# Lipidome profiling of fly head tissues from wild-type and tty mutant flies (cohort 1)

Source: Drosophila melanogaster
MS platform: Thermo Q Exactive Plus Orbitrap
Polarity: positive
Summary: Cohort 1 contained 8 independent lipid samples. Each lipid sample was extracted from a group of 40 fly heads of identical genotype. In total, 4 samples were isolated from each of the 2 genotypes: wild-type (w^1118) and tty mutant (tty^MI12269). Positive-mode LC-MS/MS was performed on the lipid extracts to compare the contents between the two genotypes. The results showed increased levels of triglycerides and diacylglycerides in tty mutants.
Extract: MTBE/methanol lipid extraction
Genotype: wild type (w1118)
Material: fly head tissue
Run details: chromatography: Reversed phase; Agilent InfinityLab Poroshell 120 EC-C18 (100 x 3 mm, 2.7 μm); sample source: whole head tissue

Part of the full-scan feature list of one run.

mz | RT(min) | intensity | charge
792.575 | 12.89 | 9.5e5 | -
465.394 | 12.89 | 9.1e5 | 1
488.431 | 12.91 | 1.0e6 | 1
802.535 | 12.91 | 8.6e5 | 1
696.541 | 12.91 | 6.1e5 | 1
647.512 | 12.93 | 8.8e5 | 1
677.523 | 12.93 | 3.5e6 | 1
720.546 | 12.93 | 6.8e5 | 1
688.491 | 12.98 | 5.9e7 | 1
718.538 | 12.98 | 6.0e6 | 1
738.507 | 12.99 | 9.6e7 | 1
659.512 | 12.99 | 1.4e7 | 1
551.632 | 12.99 | 1.9e6 | -
760.488 | 12.99 | 1.8e6 | 1
862.625 | 13.00 | 7.7e5 | 1
768.553 | 13.00 | 6.3e5 | 1
550.629 | 13.01 | 4.7e6 | -
710.473 | 13.01 | 1.1e6 | -
425.362 | 13.02 | 6.4e5 | 1
756.554 | 13.05 | 1.4e8 | 1
447.347 | 13.05 | 3.0e6 | 1
698.557 | 13.05 | 2.1e6 | -
716.567 | 13.06 | 1.1e7 | 1
778.536 | 13.06 | 2.1e6 | 1
676.492 | 13.06 | 2.5e6 | 1
699.560 | 13.07 | 1.0e6 | 1
526.447 | 13.09 | 1.7e6 | 1
718.572 | 13.09 | 1.2e6 | 1
680.545 | 13.09 | 5.7e5 | -
706.538 | 13.10 | 2.1e7 | 1
744.554 | 13.10 | 9.5e6 | 1
726.507 | 13.10 | 7.0e5 | -
882.607 | 13.11 | 5.7e5 | 1
514.447 | 13.13 | 6.5e5 | 1
664.538 | 13.14 | 6.0e5 | -
782.569 | 13.15 | 1.7e8 | 1
661.528 | 13.15 | 4.1e7 | 1
738.647 | 13.15 | 3.2e6 | 1
804.551 | 13.15 | 2.3e6 | 1
683.510 | 13.15 | 8.1e5 | 1
379.336 | 13.16 | 1.0e6 | 1
785.578 | 13.18 | 4.1e6 | 1
663.534 | 13.18 | 3.7e6 | -
714.507 | 13.19 | 9.7e7 | 1
573.488 | 13.19 | 6.5e5 | 1
520.509 | 13.19 | 6.0e5 | -
664.491 | 13.19 | 2.7e6 | 1
754.536 | 13.19 | 1.8e6 | 1
468.413 | 13.19 | 1.1e6 | -
732.554 | 13.22 | 1.5e8 | 1
502.447 | 13.22 | 1.5e7 | 1
700.573 | 13.22 | 4.4e6 | 1
702.507 | 13.22 | 3.5e6 | 1
467.410 | 13.22 | 3.2e6 | -
718.584 | 13.22 | 2.4e6 | 1
791.563 | 13.22 | 1.5e6 | -
772.575 | 13.22 | 7.8e5 | -
682.561 | 13.22 | 5.9e5 | 1
485.420 | 13.24 | 1.2e6 | -
673.528 | 13.24 | 6.2e5 | 1
770.569 | 13.25 | 5.4e6 | 1
790.559 | 13.25 | 3.0e6 | -
762.504 | 13.25 | 2.7e6 | 1
703.538 | 13.25 | 6.6e5 | 1
740.522 | 13.26 | 1.9e8 | 1
599.504 | 13.26 | 9.3e5 | 1
841.643 | 13.26 | 6.7e5 | 1
690.507 | 13.31 | 8.3e7 | 1
720.554 | 13.31 | 3.4e6 | 1
664.547 | 13.31 | 2.3e6 | 1
549.488 | 13.32 | 1.0e6 | 1
758.569 | 13.36 | 3.3e8 | 1
529.466 | 13.36 | 1.6e6 | -
712.489 | 13.36 | 1.4e6 | 1
816.575 | 13.36 | 7.3e5 | 1
663.544 | 13.38 | 5.2e6 | -
536.166 | 13.38 | 3.5e6 | 1
678.508 | 13.38 | 5.9e5 | -
728.523 | 13.40 | 3.6e6 | 1
675.544 | 13.40 | 1.9e6 | 1
528.462 | 13.41 | 5.0e6 | -
755.620 | 13.41 | 9.9e5 | -
538.162 | 13.41 | 8.4e5 | -
747.573 | 13.44 | 4.5e6 | 1
516.462 | 13.44 | 9.4e5 | 1
788.596 | 13.44 | 6.4e5 | -
705.554 | 13.44 | 1.4e6 | -
716.523 | 13.46 | 2.1e8 | 1
753.613 | 13.46 | 9.2e6 | 1
746.569 | 13.46 | 9.1e6 | -
575.504 | 13.46 | 1.6e6 | -
806.567 | 13.46 | 1.0e6 | -
784.585 | 13.47 | 1.5e8 | 1
687.544 | 13.47 | 1.2e7 | 1
817.643 | 13.47 | 7.6e5 | 1
752.608 | 13.47 | 6.4e5 | -
576.507 | 13.49 | 6.8e5 | -
554.478 | 13.50 | 1.4e6 | 1
689.550 | 13.50 | 1.2e6 | -
704.523 | 13.51 | 5.4e6 | 1
700.528 | 13.54 | 2.8e6 | 1
773.588 | 13.55 | 4.8e6 | 1
744.598 | 13.55 | 1.8e6 | 1
734.570 | 13.57 | 5.5e7 | 1
772.585 | 13.57 | 1.1e7 | -
843.659 | 13.61 | 6.6e5 | -
601.519 | 13.63 | 9.0e5 | 1
548.540 | 13.63 | 6.7e5 | 1
726.544 | 13.63 | 6.0e5 | -
742.538 | 13.64 | 1.7e8 | 1
761.588 | 13.64 | 8.3e7 | 1
689.559 | 13.64 | 7.1e7 | 1
745.547 | 13.64 | 3.7e6 | 1
728.604 | 13.64 | 1.7e6 | 1
711.542 | 13.64 | 6.5e5 | 1
764.519 | 13.64 | 1.8e6 | 1
532.485 | 13.65 | 7.8e5 | -
744.590 | 13.66 | 7.8e5 | 1
764.597 | 13.66 | 7.6e5 | -
760.585 | 13.67 | 1.7e8 | -
730.538 | 13.67 | 7.7e6 | 1
692.523 | 13.67 | 3.7e6 | 1
544.457 | 13.67 | 1.4e6 | -
701.559 | 13.67 | 7.2e5 | -
458.420 | 13.68 | 6.5e5 | -
530.478 | 13.69 | 1.1e7 | 1
495.441 | 13.69 | 1.9e6 | 1
538.520 | 13.70 | 1.7e6 | 1
513.452 | 13.70 | 6.6e5 | 1
750.592 | 13.73 | 6.2e5 | -
718.538 | 13.76 | 1.6e8 | 1
748.585 | 13.76 | 4.4e6 | 1
702.544 | 13.76 | 3.6e6 | 1
610.184 | 13.76 | 3.3e6 | 1
577.519 | 13.76 | 1.4e6 | 1
706.539 | 13.76 | 7.6e5 | 1
788.607 | 13.77 | 1.5e7 | -
691.576 | 13.78 | 9.1e6 | 1
819.659 | 13.78 | 6.3e5 | 1
786.600 | 13.80 | 1.1e8 | 1
556.494 | 13.80 | 7.9e6 | 1
775.604 | 13.80 | 3.0e6 | -
789.610 | 13.81 | 2.9e6 | 1
808.583 | 13.81 | 7.3e5 | 1
703.575 | 13.83 | 2.1e6 | 1
544.494 | 13.83 | 5.7e5 | 1
774.601 | 13.83 | 6.0e6 | -
766.535 | 13.83 | 1.8e6 | 1
770.605 | 13.83 | 9.9e5 | -
521.457 | 13.83 | 7.1e5 | 1
311.258 | 13.83 | 5.7e5 | 1
776.607 | 13.85 | 9.2e5 | -
744.554 | 13.86 | 1.9e8 | 1
603.535 | 13.86 | 1.1e6 | -
845.674 | 13.86 | 7.9e5 | -
582.509 | 13.89 | 5.0e6 | -
715.576 | 13.89 | 1.9e6 | -
537.536 | 13.89 | 6.1e5 | -
583.513 | 13.92 | 2.0e6 | 1
728.559 | 13.93 | 1.4e8 | 1
746.604 | 13.93 | 9.8e5 | -
716.579 | 13.93 | 9.3e5 | -
829.679 | 13.93 | 8.7e5 | -
587.540 | 13.93 | 7.9e5 | -
812.616 | 13.93 | 6.6e5 | 1
815.664 | 13.93 | 5.9e5 | -
570.510 | 13.94 | 8.9e5 | -
750.540 | 13.96 | 1.4e6 | 1
678.544 | 13.96 | 6.6e5 | -
546.525 | 13.98 | 1.1e6 | 1
800.616 | 13.99 | 7.2e5 | 1
762.600 | 14.00 | 2.3e7 | 1
684.203 | 14.00 | 3.4e6 | 1
704.559 | 14.01 | 1.3e7 | 1
770.569 | 14.01 | 3.1e6 | 1
756.635 | 14.01 | 6.6e5 | 1
717.591 | 14.02 | 2.5e7 | 1
608.525 | 14.02 | 2.5e6 | -
773.625 | 14.02 | 2.3e6 | -
716.559 | 14.02 | 6.1e5 | -
609.529 | 14.04 | 1.1e6 | 1
788.616 | 14.05 | 3.8e7 | 1
720.556 | 14.05 | 6.0e6 | 1
750.558 | 14.05 | 1.4e6 | 1
624.237 | 14.05 | 8.0e5 | 1
663.454 | 14.06 | 5.0e6 | 1
772.621 | 14.06 | 4.6e6 | -
764.574 | 14.06 | 1.9e6 | 1
680.481 | 14.06 | 1.5e6 | 1
774.628 | 14.08 | 5.7e5 | -
558.510 | 14.09 | 1.1e6 | 1
730.575 | 14.10 | 1.8e8 | -
746.569 | 14.10 | 5.6e7 | 1
566.551 | 14.10 | 5.4e6 | 1
733.584 | 14.10 | 3.9e6 | -
548.540 | 14.10 | 1.5e6 | -
572.489 | 14.10 | 1.3e6 | -
776.617 | 14.10 | 8.5e5 | 1
832.699 | 14.11 | 5.7e5 | -
549.544 | 14.15 | 6.1e5 | -
731.578 | 14.15 | 8.0e7 | -
634.541 | 14.15 | 1.4e6 | 1
749.578 | 14.15 | 1.1e6 | -
720.611 | 14.15 | 1.1e6 | -
831.695 | 14.15 | 1.0e6 | -
768.552 | 14.15 | 8.1e5 | -
817.680 | 14.15 | 5.9e5 | -
814.632 | 14.16 | 2.3e6 | 1
589.556 | 14.16 | 1.0e6 | 1
752.556 | 14.17 | 2.1e6 | 1
584.525 | 14.21 | 1.4e7 | 1
598.504 | 14.21 | 1.5e6 | 1
549.488 | 14.21 | 8.4e5 | -
718.576 | 14.21 | 7.4e5 | -
772.585 | 14.22 | 7.7e6 | 1
758.222 | 14.22 | 3.4e6 | 1
719.608 | 14.22 | 2.0e6 | -
568.567 | 14.22 | 1.2e6 | -
642.410 | 14.22 | 6.7e5 | 1
311.258 | 14.25 | 5.8e5 | 1
756.590 | 14.26 | 2.0e7 | -
758.597 | 14.27 | 2.5e6 | 1
706.576 | 14.27 | 1.7e6 | -
757.593 | 14.29 | 9.9e6 | -
610.541 | 14.29 | 8.1e6 | 1
699.256 | 14.29 | 8.3e5 | -
707.579 | 14.29 | 8.0e5 | -
748.621 | 14.29 | 6.5e5 | -
774.638 | 14.30 | 7.1e5 | 1
700.253 | 14.30 | 6.2e5 | 1
698.255 | 14.32 | 1.7e6 | -
624.520 | 14.32 | 1.5e6 | 1
565.567 | 14.32 | 1.2e6 | 1
598.541 | 14.34 | 1.4e6 | 1
732.589 | 14.35 | 5.0e7 | 1
605.585 | 14.35 | 1.9e6 | 1
636.557 | 14.36 | 2.6e6 | 1
754.573 | 14.36 | 9.9e5 | -
790.632 | 14.36 | 7.3e5 | 1
816.648 | 14.40 | 1.2e6 | 1
835.239 | 14.40 | 6.5e5 | 1
832.241 | 14.40 | 2.3e6 | 1
834.239 | 14.43 | 1.4e6 | -
758.606 | 14.46 | 2.7e7 | 1
774.601 | 14.46 | 7.6e6 | 1
594.583 | 14.46 | 3.3e6 | 1
756.635 | 14.46 | 6.0e5 | 1
586.541 | 14.47 | 1.1e6 | 1
576.572 | 14.47 | 8.6e5 | 1
780.588 | 14.47 | 7.3e5 | 1
600.520 | 14.47 | 6.7e5 | -
761.615 | 14.47 | 6.4e5 | -
313.274 | 14.51 | 7.3e5 | -
577.520 | 14.52 | 8.3e5 | -
624.557 | 14.52 | 6.4e5 | -
640.588 | 14.52 | 5.9e5 | 1
612.557 | 14.53 | 1.3e7 | 1
626.536 | 14.53 | 4.6e6 | 1
800.617 | 14.53 | 5.7e5 | 1
782.651 | 14.53 | 8.1e5 | 1
726.625 | 14.55 | 1.3e6 | 1
906.260 | 14.55 | 1.1e6 | 1
339.290 | 14.55 | 6.8e5 | -
734.606 | 14.58 | 1.1e6 | 1
638.572 | 14.59 | 3.5e6 | 1
761.625 | 14.60 | 3.2e6 | 1
747.476 | 14.61 | 1.0e6 | 1
653.555 | 14.61 | 8.4e5 | -
593.598 | 14.62 | 5.9e5 | 1
626.572 | 14.63 | 8.6e5 | -
760.621 | 14.65 | 6.6e6 | -
652.552 | 14.65 | 2.0e6 | -
746.473 | 14.66 | 1.7e6 | -
752.640 | 14.66 | 1.1e6 | 1
548.504 | 14.69 | 4.6e6 | 1
338.342 | 14.69 | 8.3e5 | -
786.638 | 14.69 | 5.7e5 | 1
629.555 | 14.70 | 1.0e6 | 1
728.641 | 14.70 | 8.3e5 | -
628.552 | 14.73 | 2.6e6 | -
784.667 | 14.74 | 9.4e5 | 1
599.504 | 14.75 | 9.2e5 | 1
614.573 | 14.76 | 9.1e5 | 1
754.656 | 14.80 | 2.3e6 | 1
640.588 | 14.80 | 1.3e6 | 1
654.567 | 14.83 | 9.3e6 | 1
642.567 | 14.83 | 1.7e6 | 1
780.671 | 14.87 | 1.7e6 | 1
788.653 | 14.87 | 7.8e5 | 1
680.582 | 14.88 | 4.2e6 | 1
850.535 | 14.89 | 1.1e6 | 1
684.614 | 14.93 | 4.0e6 | 1
668.582 | 14.93 | 2.7e6 | 1
806.687 | 14.93 | 7.2e5 | 1
661.538 | 14.94 | 2.0e6 | 1
712.646 | 14.94 | 7.0e5 | -
656.583 | 14.95 | 1.1e8 | 1
756.672 | 14.95 | 7.7e5 | 1
726.661 | 14.98 | 5.6e6 | 1
659.592 | 14.98 | 2.0e6 | 1
740.676 | 15.00 | 6.3e6 | 1
706.598 | 15.00 | 1.3e6 | 1
783.691 | 15.01 | 8.5e5 | 1
710.630 | 15.04 | 2.2e6 | -
694.598 | 15.04 | 1.8e6 | 1
782.687 | 15.04 | 1.5e6 | -
682.598 | 15.05 | 8.5e7 | 1
752.676 | 15.05 | 3.8e6 | 1
766.692 | 15.06 | 4.4e6 | 1
808.703 | 15.06 | 1.6e6 | -
687.553 | 15.06 | 1.5e6 | -
670.599 | 15.10 | 1.2e7 | 1
809.706 | 15.10 | 9.9e5 | -
688.557 | 15.10 | 6.8e5 | -
814.671 | 15.10 | 1.6e6 | 1
834.718 | 15.10 | 1.4e6 | 1
720.614 | 15.10 | 7.0e5 | 1
713.569 | 15.10 | 5.8e5 | 1
793.711 | 15.11 | 6.9e5 | 1
736.646 | 15.11 | 6.8e5 | 1
708.613 | 15.12 | 2.9e7 | 1
778.692 | 15.12 | 1.2e6 | 1
954.598 | 15.12 | 5.9e5 | 1
696.613 | 15.14 | 1.2e7 | 1
792.708 | 15.14 | 1.3e6 | -
712.645 | 15.17 | 5.1e6 | 1
734.629 | 15.18 | 4.2e6 | 1
860.734 | 15.18 | 6.0e5 | -
684.614 | 15.19 | 4.0e8 | 1
754.692 | 15.19 | 2.2e7 | 1
744.592 | 15.19 | 1.2e6 | 1
768.707 | 15.20 | 3.4e7 | 1
439.378 | 15.20 | 5.1e6 | 1
689.568 | 15.20 | 3.4e6 | 1
810.718 | 15.22 | 7.7e5 | 1
722.629 | 15.24 | 4.3e6 | -
738.661 | 15.24 | 1.8e6 | -
771.717 | 15.25 | 1.1e6 | -
837.737 | 15.26 | 8.5e5 | -
723.632 | 15.27 | 1.8e6 | -
713.637 | 15.29 | 3.5e6 | 1
760.645 | 15.30 | 8.4e5 | 1
494.429 | 15.30 | 5.8e5 | -
710.629 | 15.30 | 2.2e8 | 1
698.629 | 15.30 | 2.8e7 | 1
794.723 | 15.30 | 1.6e7 | 1
780.707 | 15.30 | 9.7e6 | 1
715.584 | 15.30 | 1.9e6 | 1
465.394 | 15.30 | 1.4e6 | 1
836.734 | 15.30 | 1.2e6 | -
862.750 | 15.30 | 8.1e5 | 1
736.645 | 15.34 | 6.9e7 | 1
820.739 | 15.35 | 3.8e6 | 1
806.723 | 15.35 | 2.7e6 | 1
748.645 | 15.36 | 1.1e6 | 1
741.600 | 15.36 | 7.2e5 | 1
724.644 | 15.36 | 2.1e7 | 1
762.660 | 15.38 | 1.5e7 | 1
846.754 | 15.38 | 6.5e5 | 1
740.676 | 15.40 | 4.2e6 | 1
796.739 | 15.42 | 4.6e7 | 1
750.660 | 15.42 | 5.7e6 | 1
717.599 | 15.42 | 3.0e6 | 1
593.943 | 15.42 | 6.2e5 | -
712.645 | 15.43 | 4.8e8 | 1
782.723 | 15.43 | 3.0e7 | 1
467.410 | 15.43 | 9.8e6 | 1
798.745 | 15.46 | 7.9e6 | 1
788.677 | 15.46 | 2.3e6 | -
767.696 | 15.46 | 1.1e6 | -
789.679 | 15.49 | 1.5e6 | -
809.742 | 15.49 | 7.0e6 | -
743.616 | 15.51 | 1.5e6 | -
738.661 | 15.52 | 2.7e8 | 1
822.754 | 15.52 | 1.9e7 | 1
808.739 | 15.52 | 1.2e7 | -
741.668 | 15.52 | 6.2e6 | 1
777.680 | 15.52 | 1.3e6 | -
793.711 | 15.52 | 6.0e5 | -
814.692 | 15.52 | 5.7e5 | 1
493.425 | 15.53 | 2.1e6 | -
728.667 | 15.56 | 3.8e6 | -
494.429 | 15.56 | 9.1e5 | -
764.676 | 15.59 | 1.3e8 | 1
726.661 | 15.59 | 2.9e7 | 1
812.655 | 15.59 | 1.1e7 | -
848.770 | 15.59 | 7.8e6 | -
834.754 | 15.59 | 5.7e6 | 1
767.685 | 15.59 | 3.5e6 | -
776.676 | 15.59 | 2.4e6 | -
814.662 | 15.59 | 2.2e6 | 1
795.628 | 15.59 | 1.7e6 | 1
729.671 | 15.59 | 9.5e5 | 1
769.631 | 15.59 | 9.4e5 | 1
744.619 | 15.59 | 8.4e5 | -
813.658 | 15.62 | 7.6e6 | -
849.774 | 15.62 | 4.6e6 | -
790.692 | 15.62 | 4.8e7 | 1
752.676 | 15.62 | 2.6e7 | 1
779.695 | 15.62 | 6.6e6 | -
